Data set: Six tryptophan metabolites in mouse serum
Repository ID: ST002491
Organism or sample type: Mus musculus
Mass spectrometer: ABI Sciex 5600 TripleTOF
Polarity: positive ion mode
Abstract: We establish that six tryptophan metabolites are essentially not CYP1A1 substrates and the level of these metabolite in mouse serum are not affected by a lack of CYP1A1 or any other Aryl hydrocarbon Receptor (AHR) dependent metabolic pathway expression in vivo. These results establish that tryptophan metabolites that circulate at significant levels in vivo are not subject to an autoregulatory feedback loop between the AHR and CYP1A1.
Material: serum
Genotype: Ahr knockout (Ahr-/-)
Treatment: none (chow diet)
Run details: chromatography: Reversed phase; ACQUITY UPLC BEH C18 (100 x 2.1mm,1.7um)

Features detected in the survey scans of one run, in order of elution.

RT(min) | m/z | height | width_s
6.61 | 265.1063 | 1.3e2 | 49
6.61 | 325.1600 | 1.2e2 | 23
6.61 | 305.1577 | 1.2e2 | 47
6.65 | 303.1361 | 2.7e2 | 21
6.65 | 199.0946 | 2.6e2 | 10
6.65 | 437.2354 | 2.2e2 | 21
6.65 | 131.9295 | 1.5e2 | 75
6.65 | 235.1668 | 1.3e2 | 34
6.65 | 361.2335 | 1.1e2 | 52
6.65 | 62.8657 | 9.4e1 | 34
6.69 | 335.1248 | 4.7e2 | 31
6.69 | 392.2887 | 2.3e2 | 28
6.69 | 171.0991 | 2.0e2 | 13
6.69 | 301.0731 | 1.8e2 | 16
6.69 | 128.9505 | 1.7e2 | 124
6.69 | 159.9625 | 1.5e2 | 28
6.69 | 81.9369 | 1.5e2 | 34
6.69 | 177.0896 | 1.4e2 | 18
6.69 | 436.3428 | 1.2e2 | 16
6.69 | 672.3713 | 1.2e2 | 16
6.69 | 156.9652 | 1.2e2 | 49
6.74 | 153.0907 | 2.9e2 | 18
6.74 | 587.3354 | 2.4e2 | 23
6.74 | 259.1542 | 2.4e2 | 23
6.74 | 211.0969 | 1.2e2 | 21
6.78 | 832.4927 | 3.3e2 | 21
6.78 | 663.8747 | 3.0e2 | 18
6.78 | 193.0842 | 2.4e2 | 13
6.78 | 55.9341 | 1.4e2 | 210
6.78 | 161.0959 | 1.4e2 | 124
6.78 | 125.0949 | 1.2e2 | 10
6.78 | 141.0906 | 1.2e2 | 21
6.78 | 133.9282 | 7.2e1 | 28
6.82 | 183.1009 | 7.7e2 | 8
6.82 | 195.0996 | 3.4e2 | 10
6.82 | 137.0958 | 2.4e2 | 13
6.82 | 719.4085 | 2.4e2 | 13
6.82 | 245.0783 | 1.7e2 | 18
6.82 | 301.1418 | 9.2e1 | 23
6.82 | 123.0811 | 8.6e1 | 21
6.82 | 53.8441 | 7.7e1 | 83
6.87 | 399.2584 | 7.4e2 | 10
6.87 | 416.2841 | 6.1e2 | 13
6.87 | 311.1478 | 3.3e2 | 13
6.87 | 706.4020 | 3.1e2 | 18
6.87 | 186.9560 | 2.3e2 | 28
6.87 | 173.0787 | 1.7e2 | 52
6.87 | 239.1298 | 1.6e2 | 18
6.87 | 313.1597 | 1.5e2 | 21
6.87 | 329.1585 | 1.5e2 | 23
6.87 | 270.0816 | 8.7e1 | 18
6.87 | 84.9946 | 7.1e1 | 28
6.91 | 774.9463 | 2.9e2 | 10
6.91 | 991.6795 | 2.9e2 | 10
6.91 | 943.5534 | 2.8e2 | 16
6.91 | 309.2020 | 2.5e2 | 23
6.91 | 225.1108 | 2.2e2 | 21
6.91 | 345.1914 | 2.1e2 | 26
6.91 | 236.9398 | 1.8e2 | 101
6.91 | 98.9613 | 1.3e2 | 47
6.91 | 370.2805 | 1.3e2 | 13
6.91 | 761.9325 | 1.1e2 | 16
6.91 | 209.1166 | 9.7e1 | 34
6.91 | 184.0582 | 8.6e1 | 31
6.91 | 177.9481 | 7.2e1 | 16
6.95 | 347.2046 | 1.3e3 | 18
6.95 | 435.2209 | 5.7e2 | 16
6.95 | 642.8767 | 3.4e2 | 18
6.95 | 481.2669 | 2.5e2 | 26
6.95 | 249.1849 | 2.4e2 | 18
6.95 | 313.1463 | 2.3e2 | 31
6.95 | 325.2242 | 2.3e2 | 18
6.95 | 657.8774 | 1.8e2 | 26
6.95 | 163.0761 | 1.6e2 | 39
6.95 | 822.3844 | 1.4e2 | 10
6.95 | 116.0707 | 8.7e1 | 34
6.99 | 195.9116 | 2.0e2 | 39
6.99 | 309.1315 | 1.7e2 | 49
6.99 | 642.8669 | 1.5e2 | 21
7.04 | 290.1956 | 5.6e2 | 10
7.04 | 245.1384 | 4.1e2 | 16
7.04 | 227.1269 | 4.0e2 | 18
7.04 | 335.0219 | 3.9e2 | 16
7.08 | 441.1163 | 9.7e2 | 8
7.08 | 698.9060 | 2.5e2 | 23
7.08 | 830.4808 | 1.5e2 | 21
7.08 | 378.9868 | 1.1e2 | 10
7.08 | 71.9290 | 1.0e2 | 129
7.12 | 158.9611 | 1.1e3 | 218
7.12 | 199.1306 | 6.8e2 | 8
7.12 | 235.0945 | 3.2e2 | 10
7.12 | 517.3249 | 2.9e2 | 10
7.12 | 55.0078 | 2.1e2 | 163
7.12 | 177.0902 | 1.9e2 | 18
7.12 | 249.1095 | 1.4e2 | 23
7.12 | 618.7105 | 1.0e2 | 13
7.12 | 60.0442 | 1.0e2 | 192
7.12 | 193.0837 | 9.7e1 | 10
7.12 | 145.9289 | 8.1e1 | 10
7.17 | 488.3431 | 3.0e2 | 13
7.17 | 753.9384 | 2.6e2 | 21
7.17 | 594.3438 | 2.3e2 | 10
7.17 | 463.2507 | 2.0e2 | 13
7.21 | 460.3118 | 4.9e2 | 13
7.21 | 443.2856 | 4.0e2 | 16
7.21 | 229.1419 | 2.6e2 | 10
7.21 | 525.2874 | 1.2e2 | 16
7.21 | 928.5411 | 9.0e1 | 10
7.21 | 547.5821 | 7.7e1 | 13
7.25 | 846.3954 | 6.9e2 | 13
7.25 | 369.2481 | 3.4e2 | 16
7.25 | 809.4714 | 2.7e2 | 16
7.25 | 279.0945 | 1.5e2 | 13
7.25 | 279.1578 | 1.4e2 | 13
7.30 | 479.2474 | 5.1e2 | 13
7.30 | 649.8772 | 2.4e2 | 16
7.30 | 530.2807 | 2.2e2 | 10
7.30 | 824.4739 | 1.5e2 | 21
7.30 | 414.3048 | 1.1e2 | 10
7.34 | 301.1189 | 8.6e2 | 10
7.34 | 255.0592 | 6.4e2 | 13
7.34 | 297.1323 | 4.9e2 | 18
7.34 | 111.0803 | 1.9e2 | 16
7.38 | 761.4574 | 7.2e2 | 23
7.38 | 288.0549 | 5.6e2 | 13
7.38 | 865.5155 | 5.4e2 | 18
7.38 | 760.9468 | 4.8e2 | 16
7.38 | 705.4118 | 3.8e2 | 21
7.38 | 405.2083 | 3.7e2 | 18
7.38 | 413.2650 | 3.6e2 | 57
7.38 | 942.5465 | 1.9e2 | 23
7.38 | 921.5423 | 1.5e2 | 13
7.38 | 307.0838 | 1.5e2 | 44
7.38 | 251.1255 | 1.2e2 | 21
7.43 | 157.0852 | 5.8e2 | 21
7.43 | 253.1046 | 4.4e2 | 10
7.43 | 817.4778 | 3.9e2 | 26
7.43 | 880.0130 | 3.2e2 | 21
7.43 | 887.5093 | 3.0e2 | 16
7.43 | 821.3647 | 2.7e2 | 21
7.43 | 126.9616 | 1.5e2 | 75
7.43 | 936.5372 | 1.4e2 | 26
7.43 | 108.0804 | 1.1e2 | 70
7.47 | 271.1534 | 1.3e3 | 10
7.47 | 109.1006 | 5.4e2 | 10
7.51 | 976.5718 | 4.7e2 | 21
7.51 | 816.4811 | 4.3e2 | 26
7.51 | 928.0493 | 3.2e2 | 26
7.51 | 769.4561 | 2.9e2 | 26
7.51 | 208.9435 | 2.9e2 | 21
7.51 | 89.9394 | 1.6e2 | 65
7.56 | 197.1162 | 9.4e2 | 10
7.56 | 287.0575 | 9.3e2 | 18
7.56 | 269.1359 | 9.3e2 | 13
7.56 | 271.0873 | 9.2e2 | 8
7.56 | 289.0569 | 4.4e2 | 13
7.56 | 424.2050 | 4.3e2 | 26
7.56 | 351.1547 | 3.6e2 | 16
7.56 | 936.0519 | 3.5e2 | 23
7.56 | 253.1441 | 2.3e2 | 16
7.56 | 161.0955 | 1.5e2 | 16
7.56 | 295.1498 | 1.2e2 | 41
7.60 | 130.9659 | 7.8e2 | 73
7.60 | 523.2695 | 5.0e2 | 10
7.60 | 779.7954 | 4.1e2 | 10
7.60 | 992.0905 | 3.2e2 | 21
7.60 | 984.0787 | 2.9e2 | 21
7.60 | 217.1053 | 2.8e2 | 13
7.60 | 881.5167 | 2.7e2 | 10
7.60 | 871.5105 | 2.3e2 | 18
7.60 | 974.5659 | 2.1e2 | 18
7.60 | 190.9328 | 2.0e2 | 91
7.64 | 890.8564 | 4.2e2 | 13
7.64 | 927.5497 | 4.1e2 | 16
7.64 | 991.0745 | 4.0e2 | 28
7.64 | 128.9505 | 2.1e2 | 65
7.69 | 344.0926 | 1.2e3 | 13
7.73 | 553.3177 | 1.3e3 | 18
7.73 | 299.1466 | 1.2e3 | 18
7.77 | 195.0995 | 1.3e3 | 16
7.77 | 988.2314 | 8.0e2 | 13
7.77 | 991.5862 | 1.8e2 | 23
7.77 | 879.5157 | 1.4e2 | 26
7.81 | 928.5486 | 2.3e2 | 16
7.81 | 986.5744 | 2.3e2 | 16
7.81 | 245.1145 | 1.6e2 | 10
7.81 | 936.5663 | 1.5e2 | 18
7.86 | 959.5703 | 2.0e2 | 21
7.86 | 997.2433 | 1.9e2 | 23
7.86 | 916.5362 | 1.7e2 | 23
7.86 | 962.5776 | 1.6e2 | 18
7.86 | 71.9289 | 1.3e2 | 49
7.90 | 299.1466 | 9.1e2 | 10
7.90 | 949.8011 | 4.0e2 | 21
7.90 | 457.2992 | 3.9e2 | 10
7.90 | 361.2196 | 3.3e2 | 16
7.90 | 863.5286 | 3.1e2 | 10
7.90 | 982.5698 | 2.8e2 | 21
7.90 | 960.5880 | 2.5e2 | 18
7.90 | 954.5649 | 2.5e2 | 23
